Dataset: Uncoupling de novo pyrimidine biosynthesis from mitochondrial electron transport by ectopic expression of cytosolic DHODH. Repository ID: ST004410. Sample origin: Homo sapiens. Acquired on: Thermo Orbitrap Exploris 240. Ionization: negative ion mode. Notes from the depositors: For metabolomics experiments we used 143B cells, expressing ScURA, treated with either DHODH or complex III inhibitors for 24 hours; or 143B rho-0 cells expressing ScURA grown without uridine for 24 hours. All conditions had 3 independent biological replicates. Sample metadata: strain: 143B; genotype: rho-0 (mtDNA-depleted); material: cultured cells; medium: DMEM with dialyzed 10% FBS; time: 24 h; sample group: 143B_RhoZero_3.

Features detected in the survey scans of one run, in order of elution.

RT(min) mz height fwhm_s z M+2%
10.89 237.134 1.5e5 8 - -
10.89 272.883 1.5e5 13 - -
10.91 162.960 1.5e5 10 - -
10.92 102.056 1.6e5 11 - -
10.92 338.879 1.4e5 7 - -
10.99 196.938 8.3e5 17 - -
11.00 154.062 2.2e5 23 - -
11.00 281.249 1.8e5 20 - -
11.00 143.071 1.2e5 9 - -
11.02 117.929 2.7e5 9 - -
11.03 90.971 3.8e5 21 - -
11.03 74.025 2.6e5 14 - -
11.05 224.916 2.1e5 7 - -
11.06 316.897 2.9e5 54 - -
11.08 60.987 6.4e5 4 - -
11.10 185.118 2.3e5 21 - -
11.10 492.861 2.2e5 11 - -
11.13 157.087 1.8e5 20 - -
11.13 281.160 1.6e5 7 - -
11.14 153.067 2.7e5 13 - -
11.14 86.975 2.5e5 7 - -
11.14 521.983 1.6e5 6 - -
11.14 166.994 1.3e5 8 - -
11.16 60.009 5.5e5 46 - -
11.20 156.946 6.9e5 12 - -
11.22 320.062 7.6e5 8 - -
11.22 302.052 3.1e5 10 - -
11.24 162.960 2.5e5 8 - -
11.30 226.862 4.9e5 24 - -
11.30 492.861 2.0e5 4 - -
11.31 294.915 4.3e5 28 - -
11.31 343.043 2.7e5 15 - -
11.31 145.098 1.9e5 12 - -
11.31 237.134 1.7e5 24 - -
11.31 115.077 1.7e5 18 - -
11.31 255.237 1.6e5 8 - -
11.33 218.921 2.2e5 14 - -
11.36 257.240 2.4e5 19 - -
11.36 297.244 2.3e5 41 - -
11.39 216.854 2.8e5 22 - -
11.41 86.975 3.1e5 5 - -
11.41 85.029 1.8e5 22 - -
11.41 82.030 1.3e5 5 - -
11.44 171.103 3.6e5 25 - -
11.44 470.879 3.2e5 29 - -
11.44 89.043 1.2e5 21 - -
11.49 185.155 1.5e5 8 - -
11.49 248.887 1.3e5 4 - -
11.50 526.884 7.4e5 12 - -
11.50 90.971 2.2e5 55 - -
11.52 196.895 9.1e5 23 - -
11.52 60.999 5.2e5 6 - -
11.52 60.968 2.0e5 4 - -
11.52 253.997 1.5e5 8 - -
11.53 272.887 1.7e5 8 - -
11.55 156.946 1.1e6 20 - -
11.55 492.861 2.3e5 25 - -
11.55 102.064 1.6e5 16 - -
11.55 85.029 1.5e5 8 - -
11.55 388.867 1.4e5 6 - -
11.56 241.217 1.9e5 45 - -
11.58 157.123 2.6e5 52 - -
11.58 372.889 2.6e5 16 - -
11.58 175.960 1.3e5 7 - -
11.60 156.946 1.1e6 7 - -
11.60 184.961 2.4e5 14 - -
11.63 258.913 4.4e5 5 - -
11.63 218.920 2.7e5 21 - -
11.64 100.986 1.0e6 4 - -
11.64 237.134 1.9e5 37 - -
11.69 592.830 1.8e5 11 - -
11.70 60.990 4.5e5 6 - -
11.70 525.032 2.4e5 14 - -
11.70 60.968 1.7e5 6 - -
11.70 212.912 1.7e5 7 - -
11.70 157.087 1.5e5 9 - -
11.72 60.999 7.0e5 7 - -
11.72 74.025 2.2e5 22 - -
11.74 61.000 7.8e5 9 - -
11.74 255.237 2.2e5 18 - -
11.75 547.014 2.0e5 7 - -
11.75 198.972 1.9e5 6 - -
11.75 179.883 1.8e5 6 - -
11.75 61.006 1.8e5 7 - -
11.77 156.946 1.4e6 10 - -
11.77 112.937 1.3e6 7 - -
11.80 173.104 9.1e5 14 - -
11.80 257.239 2.2e5 8 - -
11.81 371.049 1.8e5 5 - -
11.81 166.994 1.1e5 10 - -
11.83 592.830 2.2e5 12 - -
11.83 71.014 1.4e5 13 - -
11.84 275.882 4.2e5 8 - -
11.84 253.217 3.2e5 4 - -
11.84 388.867 2.1e5 8 - -
11.86 392.876 2.1e5 24 - -
11.86 241.217 1.8e5 15 - -
11.88 258.913 6.0e5 8 - -
11.88 316.897 2.4e5 7 - -
11.88 85.029 1.5e5 7 - -
11.89 185.118 2.3e5 16 - -
11.91 344.318 1.7e5 10 - -
11.91 184.961 1.6e5 18 - -
11.91 297.243 1.5e5 11 - -
11.91 165.041 1.3e5 7 - -
11.92 281.249 1.6e5 9 - -
11.94 234.936 1.8e5 13 - -
11.95 326.845 1.5e5 8 - -
11.97 212.912 2.4e5 5 - -
11.98 94.981 7.9e5 54 - -
11.98 448.897 1.8e5 8 - -
12.00 89.024 6.9e5 29 - -
12.00 185.112 9.4e4 6 - -
12.02 272.887 1.9e5 12 - -
12.03 100.986 9.3e5 6 - -
12.06 60.999 4.4e5 8 - -
12.06 269.249 1.1e5 12 - -
12.08 60.986 6.8e5 5 - -
12.09 416.866 4.9e5 7 - -
12.09 570.836 2.1e5 17 - -
12.09 492.861 1.8e5 7 - -
12.13 156.946 1.4e6 21 - -
12.13 234.923 3.5e5 38 - -
12.16 257.240 2.3e5 25 - -
12.17 60.987 5.5e5 9 - -
12.17 61.005 1.9e5 22 - -
12.17 410.849 1.7e5 11 - -
12.17 216.934 1.2e5 8 - -
12.20 406.840 1.8e5 7 - -
12.20 564.831 1.2e5 7 - -
12.25 100.986 7.1e5 4 - -
12.25 82.030 1.5e5 7 - -
12.27 241.217 2.1e5 52 - -
12.27 448.897 1.5e5 19 - -
12.28 91.022 6.7e5 61 - -
12.28 86.975 5.7e5 6 - -
12.28 184.961 2.2e5 11 - -
12.28 94.991 1.7e5 26 - -
12.30 60.999 5.9e5 4 - -
12.30 185.118 2.1e5 28 - -
12.33 392.876 2.2e5 20 - -
12.36 60.999 5.4e5 7 - -
12.36 570.836 1.9e5 20 - -
12.36 234.936 1.8e5 26 - -
12.38 226.864 4.8e5 16 - -
12.38 129.056 2.6e5 21 - -
12.41 272.934 3.6e5 38 - -
12.41 344.319 2.2e5 17 - -
12.41 252.934 1.2e5 8 - -
12.42 78.959 3.2e5 25 - -
12.42 350.912 1.7e5 8 - -
12.42 199.134 1.3e5 12 - -
12.44 352.924 2.7e5 17 - -
12.45 492.861 1.5e5 6 - -
12.47 184.961 1.7e5 5 - -
12.48 257.239 2.0e5 8 - -
12.48 248.887 1.9e5 6 - -
12.48 71.014 1.6e5 8 - -
12.48 143.071 1.2e5 6 - -
12.50 249.885 1.7e5 14 - -
12.53 60.999 6.2e5 5 - -
12.53 196.895 5.4e5 6 - -
12.53 258.913 4.3e5 8 - -
12.53 157.123 2.3e5 24 - -
12.58 176.961 3.2e5 59 - -
12.58 239.140 2.3e5 22 - -
12.58 90.971 2.1e5 21 - -
12.58 87.045 1.8e5 23 - -
12.59 60.986 5.4e5 9 - -
12.59 61.000 5.2e5 5 - -
12.59 564.831 1.5e5 7 - -
12.61 85.030 2.3e5 7 - -
12.61 448.897 2.3e5 18 - -
12.63 74.025 2.3e5 45 - -
12.67 61.005 2.0e5 17 - -
12.69 548.854 3.4e5 10 - -
12.70 116.929 1.2e6 4 - -
12.70 218.920 2.2e5 49 - -
12.73 96.960 2.9e5 61 - -
12.73 283.259 1.6e5 7 - -
12.75 255.237 1.9e5 19 - -
12.77 78.959 4.8e5 13 - -
12.78 410.849 1.8e5 42 - -
12.78 184.961 1.7e5 11 - -
12.80 226.864 4.9e5 7 - -
12.80 257.240 2.2e5 18 - -
12.83 185.118 1.6e5 18 - -
12.84 90.934 1.0e5 8 - -
12.86 75.009 4.3e5 36 - -
12.86 272.887 2.3e5 26 - -
12.87 230.914 3.3e5 96 - -
12.87 78.959 3.2e5 7 - -
12.87 293.176 1.6e5 10 - -
12.87 94.990 1.6e5 15 - -
12.87 344.319 1.5e5 16 - -
12.87 143.071 1.5e5 9 - -
12.89 157.123 2.4e5 12 - -
12.89 128.997 1.5e5 6 - -
12.91 61.000 5.8e5 11 - -
12.91 768.794 1.7e5 10 - -
12.92 249.885 1.6e5 9 - -
12.92 636.847 1.4e5 12 - -
12.92 248.887 1.3e5 12 - -
12.95 272.924 9.1e5 52 - -
12.95 184.961 2.8e5 8 - -
13.00 194.906 1.1e6 5 - -
13.00 196.895 5.4e5 4 - -
13.00 78.959 4.9e5 28 - -
13.00 258.913 4.9e5 6 - -
13.02 724.831 6.0e5 32 - -
13.02 416.866 2.7e5 22 - -
13.02 170.997 1.5e5 10 - -
13.03 60.987 5.5e5 17 - -
13.03 351.923 3.1e5 16 - -
13.03 564.831 1.9e5 18 - -
13.05 60.009 8.0e5 67 - -
13.05 226.864 3.9e5 8 - -
13.05 372.890 3.6e5 22 - -
13.05 216.925 2.7e5 48 - -
13.06 85.030 1.6e5 6 - -
13.08 410.849 2.4e5 12 - -
13.08 549.851 1.2e5 9 - -
13.09 448.897 2.0e5 15 - -
13.09 184.961 1.8e5 14 - -
13.09 550.842 1.6e5 13 - -
13.12 702.848 3.6e5 15 - -
13.12 257.240 1.5e5 10 - -
13.14 281.249 1.2e5 8 - -
13.16 570.836 2.0e5 18 - -
13.16 89.043 1.2e5 8 - -
13.17 237.134 1.6e5 13 - -
13.19 226.862 4.9e5 118 - -
13.19 165.041 1.5e5 19 - -
13.20 241.217 1.8e5 9 - -
13.25 194.906 1.3e6 4 - -
13.25 100.986 4.3e5 6 - -
13.25 294.916 1.9e5 7 - -
13.26 374.878 2.5e5 107 - -
13.28 212.913 1.7e5 6 - -
13.30 185.118 1.7e5 8 - -
13.33 392.876 3.1e5 11 - -
13.33 87.045 2.3e5 10 - -
13.33 564.831 2.3e5 22 - -
13.33 735.820 1.8e5 9 - -
13.33 131.071 1.5e5 10 - -
13.33 218.920 1.4e5 14 - -
13.34 492.861 1.2e5 8 - -
13.36 85.030 1.9e5 18 - -
13.36 297.244 1.8e5 28 - -
13.36 249.885 1.4e5 6 - -
13.37 237.134 1.7e5 7 - -
13.37 96.009 1.4e5 7 - -
13.37 572.811 1.2e5 7 - -
13.39 157.087 1.3e5 6 - -
13.41 60.995 1.0e6 6 - -
13.41 129.056 2.2e5 43 - -
13.41 61.006 2.2e5 13 - -
13.41 255.237 1.7e5 16 - -
13.41 166.994 1.3e5 18 - -
13.42 257.240 1.5e5 20 - -
13.44 61.000 5.7e5 6 - -
13.44 87.045 2.3e5 7 - -
13.44 86.025 1.3e5 8 - -
13.45 388.867 3.0e5 18 - -
13.45 812.811 1.6e5 7 - -
13.47 86.975 7.6e5 10 - -
13.47 647.838 2.3e5 7 - -
13.47 143.071 1.9e5 21 - -
13.47 102.064 1.4e5 8 - -
13.50 116.929 1.3e6 4 - -
13.50 194.906 8.7e5 5 - -
13.52 60.986 6.1e5 6 - -
13.52 60.996 5.9e5 4 - -
13.52 78.959 3.4e5 10 - -
13.52 636.848 2.1e5 8 - -
13.52 170.997 1.1e5 8 - -
13.53 157.087 1.6e5 8 - -
13.53 212.912 1.5e5 13 - -
13.53 85.030 1.1e5 6 - -
13.55 254.929 1.3e5 12 - -
13.56 237.134 2.1e5 45 - -
13.58 96.960 2.1e5 22 - -
13.59 163.062 2.6e5 26 - -
13.59 812.812 1.5e5 7 - -
13.61 746.813 3.8e5 15 - -
13.61 84.009 2.8e5 16 - -
13.61 185.118 2.0e5 10 - -
13.62 248.887 2.0e5 15 - -
13.62 128.035 1.7e5 10 - -
13.62 392.876 1.6e5 22 - -
13.62 241.217 1.3e5 7 - -
13.64 60.999 5.0e5 16 - -
13.64 586.813 2.1e5 15 - -
13.64 60.968 1.6e5 12 - -
13.66 350.927 1.3e5 5 - -
13.67 101.061 1.4e6 112 - -
13.67 570.836 2.8e5 38 - -
13.67 87.045 1.8e5 11 - -
13.67 257.240 1.5e5 7 - -
13.70 117.019 2.5e5 23 - -
13.72 735.820 2.3e5 10 - -
13.72 185.155 1.4e5 7 - -
13.73 241.217 1.9e5 4 - -
13.76 60.999 5.3e5 9 - -
13.78 194.906 5.2e5 8 - -
13.78 157.123 2.4e5 44 - -
13.78 257.240 2.2e5 8 - -
13.80 102.064 1.3e5 22 - -
13.81 239.140 1.9e5 55 - -
13.83 60.986 5.3e5 13 - -
13.83 410.849 2.4e5 22 - -
13.83 270.907 1.1e5 16 - -
13.84 214.937 7.0e5 131 - -
13.84 416.853 1.2e5 6 - -
13.86 185.118 1.3e5 9 - -
13.87 812.812 1.8e5 8 - -
13.87 255.237 1.7e5 11 - -
13.89 61.000 5.6e5 6 - -
13.89 94.991 1.6e5 39 - -
13.91 96.960 1.1e5 11 - -
13.92 768.794 2.2e5 37 - -
13.92 184.961 1.9e5 36 - -
13.92 89.043 1.4e5 5 - -
13.92 143.108 1.0e5 10 - -
13.94 735.820 3.2e5 12 - -
13.94 272.887 1.4e5 11 - -
13.94 87.045 1.3e5 8 - -
13.95 394.871 3.0e5 35 - -
13.95 74.025 2.3e5 32 - -
13.95 470.879 1.8e5 5 - -
13.95 297.243 1.6e5 30 - -
13.97 234.936 2.7e5 82 - -
13.97 636.848 1.8e5 22 - -
13.98 432.830 1.5e5 7 - -
14.00 128.035 1.4e5 9 - -
14.00 143.071 1.2e5 7 - -
14.03 199.134 1.6e5 17 - -
14.06 194.906 1.2e6 6 - -
14.06 196.895 3.1e5 6 - -
14.08 78.959 4.1e5 71 - -
14.08 647.839 2.6e5 8 - -
14.08 249.885 1.8e5 23 - -
14.11 394.884 1.1e6 33 - -
14.11 285.271 1.2e5 6 - -
14.12 570.848 7.9e5 52 - -
14.12 216.925 1.9e5 16 - -
14.14 592.830 5.6e5 20 - -
14.14 129.056 2.4e5 19 - -
14.15 60.986 6.3e5 9 - -
14.15 60.999 5.1e5 7 - -
14.17 416.866 9.6e5 8 - -
14.17 614.812 4.0e5 9 - -
14.19 257.240 2.7e5 10 - -
14.19 281.161 1.4e5 10 - -
14.20 100.986 9.2e5 5 - -
14.20 438.848 7.4e5 7 - -
14.20 636.794 4.2e5 7 - -
14.20 478.840 3.8e5 6 - -
14.20 544.812 2.4e5 5 - -
14.20 185.118 1.9e5 8 - -
14.20 302.890 1.8e5 4 - -
14.23 419.844 5.9e5 4 - -
14.23 346.866 4.5e5 5 - -
14.23 388.857 3.0e5 5 - -
14.23 551.791 2.8e5 6 - -
14.23 335.876 2.4e5 5 - -
14.23 404.869 1.5e5 4 - -
14.25 558.795 7.5e5 6 - -
14.25 472.827 6.4e5 5 - -
14.25 452.830 5.4e5 5 - -
14.25 505.813 4.9e5 5 - -
14.25 366.862 3.3e5 6 - -
14.25 642.777 2.9e5 6 - -
14.25 194.906 2.9e5 6 - -
14.25 89.043 1.5e5 17 - -
14.25 235.121 1.0e5 10 - -
14.26 373.867 1.0e6 6 - -
14.26 585.796 8.1e5 7 - -
14.26 664.759 5.7e5 6 - -
14.26 399.848 4.9e5 6 - -
14.26 320.885 4.7e5 7 - -
14.26 717.742 3.6e5 5 - -
14.26 578.791 3.1e5 5 - -
14.26 532.813 2.2e5 7 - -
14.26 690.741 2.1e5 6 - -
14.26 480.833 1.7e5 5 - -
14.28 691.760 8.7e5 8 - -
14.28 770.724 3.8e5 7 - -
14.28 627.786 2.5e5 8 - -
14.28 684.755 2.2e5 5 - -
14.28 213.186 1.0e5 10 - -
14.30 605.792 7.7e5 9 - -
14.30 499.827 6.3e5 6 - -
14.30 711.755 6.2e5 6 - -
14.30 658.774 5.2e5 16 - -
14.30 733.751 3.2e5 7 - -
14.30 749.412 3.2e5 8 - -
14.30 678.770 3.0e5 5 - -
14.30 241.217 2.7e5 14 - -
14.31 700.759 4.1e5 6 - -
